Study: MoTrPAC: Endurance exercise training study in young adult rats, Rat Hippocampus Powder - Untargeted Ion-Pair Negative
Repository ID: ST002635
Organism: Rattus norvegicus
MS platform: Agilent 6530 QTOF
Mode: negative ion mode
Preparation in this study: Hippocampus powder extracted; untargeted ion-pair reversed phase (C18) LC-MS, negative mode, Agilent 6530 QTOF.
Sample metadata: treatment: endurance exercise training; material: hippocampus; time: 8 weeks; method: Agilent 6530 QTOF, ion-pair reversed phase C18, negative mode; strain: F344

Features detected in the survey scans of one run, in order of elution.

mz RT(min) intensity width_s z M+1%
670.117 5.89 2.7e3 4 - -
671.124 5.89 2.7e3 4 - -
59.015 5.89 2.1e3 5 - -
1135.336 5.89 1.9e3 8 1 57
553.038 5.89 1.6e3 4 - -
310.203 5.89 1.4e3 4 - -
554.043 5.89 1.2e3 4 - -
655.152 5.90 1.5e3 4 - -
966.001 5.90 1.4e3 6 - -
429.058 5.92 4.7e3 4 - -
504.053 5.94 2.7e3 4 - -
759.726 5.94 1.7e3 4 1 38
787.838 5.94 1.6e3 3 - -
850.894 5.94 1.2e3 4 - -
680.045 5.95 5.1e3 6 - -
541.790 5.95 4.5e3 5 - -
820.967 5.95 3.9e3 4 - -
512.836 5.95 3.4e3 4 - -
443.812 5.95 2.8e3 5 - -
1017.970 5.95 2.0e3 6 - -
790.655 5.95 1.7e3 5 - -
625.013 5.95 1.3e3 5 - -
857.703 5.95 1.2e3 6 - -
684.832 5.97 4.5e3 4 - -
888.631 5.97 3.2e3 4 1 25
414.860 5.97 2.7e3 5 - -
216.929 5.97 2.1e3 7 - -
737.741 5.97 1.7e3 4 - -
196.951 5.97 1.5e3 5 - -
158.925 5.97 1.4e3 4 - -
392.905 5.97 1.4e3 4 - -
708.791 5.97 1.1e3 4 - -
618.162 5.99 4.2e3 5 - -
716.137 5.99 2.6e3 5 - -
510.859 5.99 2.3e3 5 - -
314.906 6.00 4.6e3 7 - -
800.003 6.00 2.3e3 12 - -
836.097 6.00 1.8e3 4 - -
934.074 6.00 1.2e3 4 - -
897.981 6.00 1.2e3 8 - -
842.736 6.02 3.9e3 6 - -
428.849 6.02 2.2e3 10 - -
728.794 6.02 1.8e3 5 - -
630.818 6.04 4.0e3 7 - -
611.145 6.04 1.8e3 17 - -
388.066 6.04 1.7e3 8 - -
962.695 6.04 1.3e3 8 - -
532.841 6.05 5.0e3 7 - -
434.864 6.05 2.4e3 9 - -
646.783 6.09 3.4e3 8 - -
652.799 6.09 2.0e3 7 - -
750.776 6.09 1.9e3 8 - -
864.719 6.09 1.9e3 9 - -
957.970 6.10 5.3e3 21 - -
766.743 6.10 1.4e3 7 - -
124.992 6.14 1.9e3 6 - -
694.894 6.17 2.5e3 7 - -
792.866 6.17 1.3e3 5 - -
906.813 6.17 1.1e3 5 - -
476.958 6.19 3.4e3 8 - -
135.895 6.19 2.2e3 9 - -
574.936 6.19 2.2e3 9 - -
378.981 6.19 1.8e3 7 - -
856.946 6.20 3.5e3 7 - -
596.917 6.20 2.5e3 8 - -
958.972 6.20 1.8e3 20 - -
976.905 6.20 1.3e3 8 - -
736.988 6.22 4.7e3 6 1 14
850.931 6.22 2.0e3 7 - -
660.992 6.22 1.9e3 8 - -
752.953 6.22 1.7e3 14 1 24
970.887 6.22 1.6e3 6 1 29
688.878 6.22 1.3e3 7 - -
155.865 6.22 1.2e3 14 - -
136.892 6.24 4.5e3 17 - -
758.970 6.24 4.3e3 7 1 18
356.999 6.24 3.1e3 8 - -
1181.051 6.24 2.2e3 9 - -
153.869 6.24 1.8e3 10 - -
1132.940 6.24 1.7e3 7 1 22
878.928 6.24 1.6e3 6 - -
1138.957 6.24 1.5e3 12 - -
814.857 6.24 1.3e3 7 - -
872.913 6.24 1.3e3 13 - -
817.031 6.24 1.2e3 11 - -
774.934 6.24 1.2e3 9 - -
921.022 6.25 4.4e3 8 1 22
899.041 6.25 3.4e3 9 1 14
1083.075 6.25 3.4e3 7 1 43
1018.999 6.25 2.5e3 13 1 31
1012.983 6.25 2.1e3 10 1 31
1040.982 6.25 1.7e3 6 1 26
1175.034 6.25 1.5e3 8 1 45
936.987 6.25 1.3e3 7 1 40
1197.018 6.25 1.2e3 10 - -
525.073 6.25 1.1e3 7 - -
823.045 6.27 2.2e3 6 1 30
915.006 6.27 1.8e3 8 - -
654.976 6.27 1.6e3 12 - -
1040.040 6.27 1.5e3 8 - -
